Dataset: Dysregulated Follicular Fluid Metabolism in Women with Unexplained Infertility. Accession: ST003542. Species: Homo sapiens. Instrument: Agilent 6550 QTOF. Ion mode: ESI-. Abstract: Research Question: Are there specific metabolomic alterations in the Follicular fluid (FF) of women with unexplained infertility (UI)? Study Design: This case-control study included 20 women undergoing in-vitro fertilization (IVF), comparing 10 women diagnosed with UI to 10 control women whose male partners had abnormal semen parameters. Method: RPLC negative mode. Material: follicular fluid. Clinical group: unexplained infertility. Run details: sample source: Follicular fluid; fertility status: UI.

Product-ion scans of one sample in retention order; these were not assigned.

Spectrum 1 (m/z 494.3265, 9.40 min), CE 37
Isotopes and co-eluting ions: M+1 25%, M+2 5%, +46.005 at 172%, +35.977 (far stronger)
mz,intensity
108.9901,2
140.1185,2
141.0066,3
142.1319,2
152.9937,4
156.9879,2
168.0431,8
194.0550,3
224.0713,10
242.9855,2
269.2083,4
269.2478,100
270.2230,3
270.2520,15

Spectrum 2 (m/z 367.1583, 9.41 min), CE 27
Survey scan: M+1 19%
mz,intensity
149.0986,8
150.0999,6
194.0886,7
195.9953,11
216.9680,6
223.0006,6
224.9871,9
227.0113,5
255.9806,5
286.9929,6
296.9786,5
306.9852,9
307.0045,5
311.1678,6
328.9833,9
329.0073,5
351.2815,7
367.1581,100

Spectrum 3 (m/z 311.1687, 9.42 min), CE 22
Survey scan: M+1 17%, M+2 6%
mz,intensity
112.0831,3
119.0362,9
119.0496,8
128.9938,3
149.0983,7
155.9863,3
181.1447,7
183.0115,91
184.0172,9
185.0208,9
225.0561,4
247.2053,7
251.9957,4
267.2609,7
270.9991,7
292.9872,8
294.9779,8
311.1683,100

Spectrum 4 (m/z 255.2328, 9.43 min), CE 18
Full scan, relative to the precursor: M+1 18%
mz,intensity
137.9913,12
143.9946,12
167.0043,7
170.9785,4
173.0060,8
183.0090,5
184.8666,5
188.9913,2
190.9539,18
190.9967,6
192.9860,5
209.0272,8
211.2009,5
214.9901,12
216.9629,3
226.9869,2
235.9875,6
255.2289,100

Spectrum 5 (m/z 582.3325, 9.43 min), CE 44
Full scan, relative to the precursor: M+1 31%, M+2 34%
mz,intensity
152.9967,5
168.0415,9
194.0600,3
224.0349,2
224.0683,23
242.0772,6
305.2477,9
306.2526,3
307.2643,100
308.2683,21
309.2795,18
310.2791,4

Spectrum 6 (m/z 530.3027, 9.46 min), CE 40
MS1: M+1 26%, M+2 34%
mz,intensity
152.9952,5
168.0433,3
224.0692,7
242.0780,3
255.2337,100
256.2373,14

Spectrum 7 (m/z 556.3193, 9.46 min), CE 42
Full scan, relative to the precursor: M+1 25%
mz,intensity
152.9954,2
168.0414,5
224.0693,11
281.2491,29
282.2530,7
283.2654,100
284.2679,20

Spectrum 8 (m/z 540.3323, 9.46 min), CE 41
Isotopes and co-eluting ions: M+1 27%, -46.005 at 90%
mz,intensity
152.9981,5
168.0424,35
224.0691,36
225.0723,3
242.0797,3
255.1858,3
255.2330,100
256.1934,3
256.2361,32
265.2539,5
269.2486,96
283.2651,5
324.9593,3
403.2623,12
404.2672,6
421.2733,3
492.3452,32
493.3496,15

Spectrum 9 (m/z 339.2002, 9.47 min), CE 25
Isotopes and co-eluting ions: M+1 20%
mz,intensity
106.0410,4
116.9912,3
119.0492,9
162.8682,3
170.0016,3
183.0113,53
184.0164,13
184.9724,3
185.0003,4
197.0266,11
199.0393,3
210.9846,3
216.9893,7
226.9956,5
232.9836,3
297.2240,5
318.9831,3
339.2006,100

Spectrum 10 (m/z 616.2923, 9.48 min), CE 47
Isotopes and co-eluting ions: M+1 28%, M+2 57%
mz,intensity
106.9822,15
112.0205,16
130.9941,15
152.9980,100
181.1193,26
188.9953,13
221.0028,17
241.0113,61
242.9906,17
283.2614,33
284.2706,34
302.9890,14
303.2285,38
304.2244,18
322.0015,13
376.9668,17
383.9781,14
419.9904,19

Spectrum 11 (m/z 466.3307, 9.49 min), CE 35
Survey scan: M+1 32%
mz,intensity
112.9844,9
113.0926,9
122.0026,9
127.1118,12
158.9839,9
168.0423,100
169.0454,10
270.9734,9
278.9848,9
279.2313,21
293.2457,9
297.2446,9
377.2148,15
377.2477,49
405.3753,12
406.3740,10
449.3604,14
466.3312,51

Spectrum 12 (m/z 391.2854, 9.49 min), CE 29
mz,intensity
124.0386,14
130.0877,100
154.9893,15
171.0964,13
178.9905,13
255.2272,12
260.2054,14
266.9811,16
297.9962,10
305.0036,16
305.9760,16
313.2180,20
333.3035,14
347.2952,22
349.3136,18
352.9860,13
375.2768,11
375.3180,10

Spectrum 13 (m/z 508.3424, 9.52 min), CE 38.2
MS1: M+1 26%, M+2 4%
mz,intensity
152.9957,2
168.0432,4
224.0691,8
242.0782,2
283.2650,100
284.2683,21

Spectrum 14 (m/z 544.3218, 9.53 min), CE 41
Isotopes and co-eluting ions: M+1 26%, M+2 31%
mz,intensity
152.9964,2
168.0419,7
224.0692,6
269.2485,100
270.2530,14
492.3478,3

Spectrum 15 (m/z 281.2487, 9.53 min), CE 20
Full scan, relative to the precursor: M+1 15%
mz,intensity
116.9944,4
125.9813,7
128.9928,3
157.9946,3
180.9922,9
197.0251,4
202.9922,3
214.9928,7
216.9909,15
225.2207,5
228.8851,4
231.9961,4
232.9804,6
233.0033,6
245.0030,7
264.9911,10
265.2513,5
281.2476,100

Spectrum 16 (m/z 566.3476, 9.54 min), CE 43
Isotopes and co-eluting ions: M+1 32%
mz,intensity
152.9948,3
168.0434,3
224.0693,11
281.2500,8
283.2642,100
284.2678,19

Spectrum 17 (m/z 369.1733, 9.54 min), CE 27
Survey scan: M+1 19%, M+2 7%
mz,intensity
101.0026,6
142.9756,2
178.9926,2
194.0551,3
205.0070,3
214.9876,2
222.1513,4
256.9882,2
264.9883,2
288.9886,2
298.9419,2
302.9816,3
312.9697,2
328.9748,3
332.9162,2
350.9818,3
352.2941,4
369.1736,100

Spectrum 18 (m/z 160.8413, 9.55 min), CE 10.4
mz,intensity
114.0081,26
118.0305,35
141.9997,41
142.9940,100
160.8385,84

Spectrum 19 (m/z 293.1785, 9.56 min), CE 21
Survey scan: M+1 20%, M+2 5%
mz,intensity
109.9406,5
131.0122,6
178.9786,5
184.9853,6
193.1590,5
205.1572,5
206.9882,8
209.0036,5
214.9929,14
216.9891,8
226.9946,5
228.9882,5
245.9882,5
248.9977,7
272.9900,7
274.9951,5
276.9904,5
293.1790,100

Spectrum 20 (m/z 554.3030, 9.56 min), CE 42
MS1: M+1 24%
mz,intensity
168.0428,4
224.0689,10
279.2321,4
281.2485,22
282.2520,3
283.2647,100

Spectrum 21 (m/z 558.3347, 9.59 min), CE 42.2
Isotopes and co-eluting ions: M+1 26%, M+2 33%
mz,intensity
168.0431,4
224.0703,9
242.0813,2
283.2646,100
283.3514,3
284.2696,23

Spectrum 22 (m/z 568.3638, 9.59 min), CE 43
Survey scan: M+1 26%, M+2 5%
mz,intensity
168.0419,6
224.0690,11
242.0785,2
283.2093,3
283.2645,100
284.2682,26
285.2693,5

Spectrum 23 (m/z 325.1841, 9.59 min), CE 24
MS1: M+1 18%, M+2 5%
mz,intensity
116.9944,2
119.0507,7
120.0538,3
121.0591,1
145.0617,2
170.0003,2
183.0119,41
183.9922,2
184.0188,7
185.0092,5
185.0244,2
188.9953,1
197.0289,3
212.0504,2
260.9848,1
266.9876,1
281.2859,2
325.1848,100

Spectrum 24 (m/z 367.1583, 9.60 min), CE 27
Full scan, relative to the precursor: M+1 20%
mz,intensity
130.0876,14
148.0130,8
178.9881,6
205.1569,12
211.0775,7
220.9978,7
240.0695,7
244.9828,7
270.0171,5
286.9901,6
288.9861,5
290.9903,7
300.9882,9
304.9811,9
308.9784,7
311.1650,10
330.9864,5
367.1579,100

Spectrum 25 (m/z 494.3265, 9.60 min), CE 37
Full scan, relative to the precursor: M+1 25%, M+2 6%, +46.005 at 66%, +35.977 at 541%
mz,intensity
130.9940,5
152.9939,7
155.1407,4
168.0448,5
169.0490,4
178.9872,4
184.9975,4
192.9903,4
224.0699,15
255.2321,6
267.0023,4
269.2481,100
270.2504,22
271.2553,5
297.2433,5
297.2814,8
414.9800,4
445.1965,4

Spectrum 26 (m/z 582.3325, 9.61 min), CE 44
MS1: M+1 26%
mz,intensity
122.9854,2
152.9958,3
168.0432,10
224.0680,24
238.9919,3
242.0817,4
266.9877,3
305.2502,2
307.2028,4
307.2645,76
308.2679,21
309.2791,100
310.2842,14
319.9820,2
328.9836,2

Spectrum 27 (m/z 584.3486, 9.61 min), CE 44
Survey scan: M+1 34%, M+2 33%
mz,intensity
146.0824,3
152.9957,5
168.0421,7
224.0695,8
225.0718,3
242.0771,3
307.2635,13
308.2677,5
309.2111,2
309.2796,100
310.2449,2
310.2829,22
311.2886,4

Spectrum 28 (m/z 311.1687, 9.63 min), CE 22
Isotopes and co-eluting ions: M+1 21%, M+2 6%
mz,intensity
178.9786,3
179.0067,4
183.0124,45
184.0162,12
185.0114,4
197.0400,4
198.0292,4
201.0002,5
202.9835,5
241.0880,3
244.9329,3
244.9819,6
244.9979,3
272.8976,4
290.9856,3
292.9986,3
297.9939,4
311.1693,100

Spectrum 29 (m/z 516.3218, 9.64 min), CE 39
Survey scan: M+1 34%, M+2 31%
mz,intensity
152.9957,14
165.1287,10
168.0430,100
169.0435,12
201.0004,9
241.1797,11
241.2157,12
279.2337,13
295.2175,10
334.9786,10
377.2455,40
466.3310,97
467.3321,37
473.3938,10
478.9553,12
481.3404,11
481.3662,15
499.3793,21

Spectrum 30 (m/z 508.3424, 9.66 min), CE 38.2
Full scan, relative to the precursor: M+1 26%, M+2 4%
mz,intensity
168.0399,3
224.0694,9
242.0813,3
283.2650,100
283.3267,3
284.2690,24
285.2694,3

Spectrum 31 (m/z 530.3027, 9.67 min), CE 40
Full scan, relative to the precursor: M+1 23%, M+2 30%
mz,intensity
152.9946,2
168.0409,6
224.0704,9
242.0812,2
255.2325,100
256.2359,21
309.2751,3

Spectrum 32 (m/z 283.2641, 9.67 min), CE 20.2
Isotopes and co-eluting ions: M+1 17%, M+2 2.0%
mz,intensity
104.9962,5
127.0269,3
142.9810,3
154.9933,2
166.9899,3
176.9971,1
180.9918,3
182.8253,1
182.9883,2
196.9855,3
214.9947,1
216.9865,3
218.9729,4
220.9818,2
237.0011,6
239.2018,3
242.0740,2
283.2631,100

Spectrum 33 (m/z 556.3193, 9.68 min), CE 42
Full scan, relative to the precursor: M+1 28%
mz,intensity
152.9950,2
168.0429,3
224.0694,9
281.2488,2
283.2647,100
284.2682,17

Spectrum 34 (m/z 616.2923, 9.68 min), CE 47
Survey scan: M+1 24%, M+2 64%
mz,intensity
125.0957,22
152.9955,28
154.8980,40
199.0000,22
200.9978,23
224.0656,28
243.9962,22
247.0114,31
257.9871,22
283.2633,100
285.2689,30
303.2297,43
314.9883,28
327.0226,28
365.9207,29
365.9723,23
449.9774,23
498.9183,32

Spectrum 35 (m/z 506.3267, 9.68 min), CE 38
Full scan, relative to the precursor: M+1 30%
mz,intensity
152.9954,3
168.0428,5
224.0689,10
281.2473,2
283.2650,100
284.2680,20

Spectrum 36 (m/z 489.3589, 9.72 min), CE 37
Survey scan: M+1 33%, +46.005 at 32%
mz,intensity
113.0975,40
152.9925,70
168.0425,100
195.0992,44
267.2360,32
267.2692,50
272.9783,40
279.2344,42
347.3003,37
359.2551,51
373.2672,53
375.2816,94
401.3750,32
403.2654,62
430.3241,36
445.3244,42
473.3600,36
489.3586,62

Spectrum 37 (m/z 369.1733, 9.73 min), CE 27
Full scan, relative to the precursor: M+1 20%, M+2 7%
mz,intensity
122.8793,4
144.9903,2
168.9046,5
205.0075,2
206.9894,2
216.9881,3
223.0157,3
244.9831,6
251.0130,3
254.9833,2
264.9899,3
274.9898,3
288.9388,4
297.0022,5
308.2262,2
328.9792,4
348.9944,4
369.1740,100

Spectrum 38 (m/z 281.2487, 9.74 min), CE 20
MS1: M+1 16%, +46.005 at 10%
mz,intensity
135.0067,11
142.9915,16
148.9850,14
155.1372,9
176.9934,9
182.9841,12
184.9837,8
198.9821,8
202.9678,7
212.9780,8
216.9916,19
222.9792,8
232.9848,22
243.0009,9
252.9805,8
262.9774,10
265.2496,10
281.2480,100

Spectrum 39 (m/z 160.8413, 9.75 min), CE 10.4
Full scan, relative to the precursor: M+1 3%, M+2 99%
mz,intensity
118.0287,78
119.0495,50
160.8409,100

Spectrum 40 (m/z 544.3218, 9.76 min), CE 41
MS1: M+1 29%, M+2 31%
mz,intensity
168.0429,24
171.0060,4
178.0166,4
224.0685,10
242.0802,6
269.2478,100
270.2500,11
296.9968,6
314.9807,6
403.2629,7
405.2766,9
406.2763,6
492.3459,7
493.3511,4
494.3162,7
494.3638,29
495.3367,3
495.3659,12

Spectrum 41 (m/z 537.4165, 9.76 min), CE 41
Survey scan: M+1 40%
mz,intensity
115.0360,10
145.0500,8
168.0410,13
201.1124,12
211.1294,12
224.0692,8
255.2319,100
256.2320,12
258.9927,8
297.2427,10
315.2523,9
333.2744,8
475.4200,18
477.4304,9
501.3902,14
519.3997,19
520.4072,12
537.4187,30

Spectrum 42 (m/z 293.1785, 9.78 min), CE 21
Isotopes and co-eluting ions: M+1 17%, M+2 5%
mz,intensity
108.9902,13
111.0093,9
140.9817,9
165.1601,13
178.1318,11
186.9962,11
192.1155,14
193.1521,9
208.9835,12
210.9834,12
228.9860,13
234.9942,10
237.0941,11
241.0287,15
249.2181,10
264.9819,9
272.9777,13
293.1779,100

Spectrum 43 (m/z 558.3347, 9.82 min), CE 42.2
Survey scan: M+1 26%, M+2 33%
mz,intensity
168.0441,3
224.0678,8
283.2651,100
283.3505,3
284.2689,19
285.2680,2

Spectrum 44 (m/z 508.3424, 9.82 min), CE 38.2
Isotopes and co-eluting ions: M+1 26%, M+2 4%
mz,intensity
152.9941,4
168.0419,4
224.0712,5
242.0796,2
283.2162,4
283.2651,100
284.2673,15
285.2711,2

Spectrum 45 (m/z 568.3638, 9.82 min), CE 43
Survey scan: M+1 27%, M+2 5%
mz,intensity
152.9953,5
168.0392,4
224.0706,12
225.0717,3
283.2633,100
284.2666,23
285.2679,2
297.2781,3

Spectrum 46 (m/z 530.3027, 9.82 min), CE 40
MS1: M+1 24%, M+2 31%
mz,intensity
152.9947,4
168.0418,3
224.0690,9
255.2323,100
256.2368,21
309.2742,2

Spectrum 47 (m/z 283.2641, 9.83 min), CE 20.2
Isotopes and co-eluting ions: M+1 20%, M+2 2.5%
mz,intensity
116.9950,4
127.0231,3
129.0554,2
154.9890,3
162.9990,4
200.9978,3
218.9881,5
221.0025,2
240.0359,3
240.2034,7
242.0686,2
243.0718,2
244.9732,4
255.0739,4
265.0091,2
265.2406,2
266.9827,4
283.2648,100

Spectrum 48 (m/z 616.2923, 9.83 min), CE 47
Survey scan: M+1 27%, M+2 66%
mz,intensity
120.0465,50
154.8980,48
166.9876,41
168.0412,50
241.0082,60
257.2411,39
283.2619,100
284.2701,47
303.2335,48
316.9482,64
326.9830,40
340.9849,40
349.9917,50
364.9833,74
392.9922,40
434.9881,44
469.9831,49
576.9039,52

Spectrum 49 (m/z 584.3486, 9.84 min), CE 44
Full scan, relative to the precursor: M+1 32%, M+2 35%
mz,intensity
152.9942,5
168.0412,5
224.0706,12
303.0040,2
307.2608,5
309.2260,2
309.2800,100
310.2504,3
310.2830,20
311.2932,10
333.9807,2

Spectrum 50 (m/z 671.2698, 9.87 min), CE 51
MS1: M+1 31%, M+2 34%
mz,intensity
148.8636,100
156.9854,30
197.0131,28
240.9864,29
241.0086,34
241.0364,31
312.0032,30
333.0263,26
341.1776,32
342.9720,50
394.0359,37
400.9775,48
402.9196,40
427.9759,26
454.9621,44
508.3436,30
509.9854,28
593.9897,27

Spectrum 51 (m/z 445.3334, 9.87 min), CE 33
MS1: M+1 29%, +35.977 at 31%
mz,intensity
114.1012,20
160.8436,20
160.9936,19
162.8406,38
178.1031,25
196.1470,19
273.2201,20
279.2326,50
284.9815,22
340.9758,21
358.9530,18
386.3125,19
401.3413,82
402.3445,23
403.3585,100
427.3205,38
428.3184,18
429.3345,51

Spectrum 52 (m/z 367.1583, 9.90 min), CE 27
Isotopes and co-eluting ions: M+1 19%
mz,intensity
109.0627,9
121.0288,10
146.9687,7
149.0988,7
194.0841,7
198.0346,8
203.0286,6
205.1587,10
207.0441,10
216.9881,8
252.9882,10
268.9956,6
280.9825,6
288.9919,8
311.2669,10
326.9724,9
348.9782,9
367.1577,100

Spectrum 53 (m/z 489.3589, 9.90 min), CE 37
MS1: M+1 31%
mz,intensity
101.0238,56
115.0407,52
140.0143,58
168.0454,81
196.0377,51
221.1834,89
224.0680,86
249.1859,66
267.1946,54
279.2321,66
294.2900,53
295.3028,52
375.2893,100
427.3592,53
429.3740,71
447.3859,71
473.3638,63
489.3581,83

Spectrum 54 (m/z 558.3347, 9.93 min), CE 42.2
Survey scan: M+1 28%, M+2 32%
mz,intensity
152.9968,3
168.0428,4
224.0684,10
283.2653,100
283.3492,2
284.2688,20

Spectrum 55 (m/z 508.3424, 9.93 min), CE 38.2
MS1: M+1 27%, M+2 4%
mz,intensity
152.9951,3
168.0421,4
224.0687,10
283.2643,100
284.2663,19

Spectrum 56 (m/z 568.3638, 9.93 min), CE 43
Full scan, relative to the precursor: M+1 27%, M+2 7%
mz,intensity
152.9931,3
168.0436,11
169.0444,2
194.0569,3
224.0672,12
242.0809,6
281.2437,2
283.2165,7
283.2644,100
284.2112,4
284.2675,32
285.2686,5
286.0172,2
297.0917,2
297.2812,9
338.9613,2

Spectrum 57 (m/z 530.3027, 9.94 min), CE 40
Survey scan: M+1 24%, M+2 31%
mz,intensity
152.9947,3
168.0413,4
224.0676,7
242.0803,2
255.2328,100
256.2361,14
309.2775,2

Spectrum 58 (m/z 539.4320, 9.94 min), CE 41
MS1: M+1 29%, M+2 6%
mz,intensity
141.1293,8
168.0453,5
179.1785,5
224.0670,8
253.0089,5
255.2310,13
278.2037,4
279.2322,6
280.2339,5
297.2431,19
298.2458,4
313.2373,6
315.2539,100
316.2551,17
317.2624,5
403.2594,5
492.3448,5
521.4141,11

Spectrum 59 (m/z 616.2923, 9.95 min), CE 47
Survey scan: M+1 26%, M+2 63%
mz,intensity
114.0378,62
132.0129,46
189.0148,47
204.9980,82
224.0683,53
260.9799,80
267.0040,47
272.9850,56
283.2598,100
285.1235,47
293.2104,48
298.9971,53
301.0011,57
326.9719,62
338.3115,63
375.0344,62
378.9832,69
523.9735,46

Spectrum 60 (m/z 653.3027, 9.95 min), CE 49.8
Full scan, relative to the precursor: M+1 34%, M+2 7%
mz,intensity
102.0247,16
112.9808,17
130.8899,22
132.8880,21
148.9984,20
168.0414,17
179.0133,18
190.0552,16
205.1610,16
267.1143,100
285.1277,58
355.1632,39
356.1712,16
385.1757,52
447.0846,16
447.1311,97
448.1380,32
653.3032,47
